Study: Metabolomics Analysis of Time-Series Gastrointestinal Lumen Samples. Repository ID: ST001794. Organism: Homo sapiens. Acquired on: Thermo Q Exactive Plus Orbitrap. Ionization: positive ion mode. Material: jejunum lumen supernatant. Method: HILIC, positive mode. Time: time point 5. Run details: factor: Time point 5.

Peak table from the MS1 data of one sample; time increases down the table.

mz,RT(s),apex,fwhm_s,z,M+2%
148.1104,580,2.9e5,2,-,-
91.1249,580,2.1e5,3,-,-
175.0787,580,2.0e5,3,-,-
431.2624,580,2.0e5,4,-,-
191.0774,580,1.8e5,2,-,-
301.1881,581,3.7e5,3,-,-
72.0810,581,2.4e6,12,-,-
317.1942,581,4.0e5,3,-,-
227.1146,582,4.8e5,3,-,-
651.2841,582,5.8e5,3,1,-
401.2155,582,3.8e5,3,-,-
85.0286,582,3.0e5,3,-,-
325.1139,582,2.1e5,3,-,-
659.3342,582,2.1e5,3,-,-
550.2355,583,5.1e5,3,1,-
127.0393,583,4.4e5,2,-,-
639.2803,583,3.6e5,2,-,-
97.0287,583,2.8e5,2,-,-
505.1775,583,2.2e5,2,-,-
359.2047,583,1.2e6,3,1,-
285.1202,583,4.9e5,4,-,-
260.0538,583,4.2e5,2,-,-
72.0779,583,3.1e5,3,-,-
133.0975,583,2.5e5,3,-,-
218.1505,584,1.7e6,6,1,-
289.1879,584,3.6e5,3,-,-
191.6142,584,2.3e5,4,-,-
247.1537,584,2.1e5,3,-,-
200.6193,585,5.3e5,4,-,-
333.2141,585,2.4e5,2,-,-
102.1280,585,1.5e6,3,-,-
214.0345,585,6.3e5,10,-,-
386.2154,585,2.9e5,3,-,-
280.1146,586,3.3e5,2,-,-
385.7125,586,2.2e5,2,-,-
331.1985,586,6.2e5,3,1,-
622.3081,586,2.4e5,2,2,-
303.1785,587,5.6e5,4,-,-
306.1181,587,3.8e5,3,-,-
214.1439,587,3.3e5,6,-,-
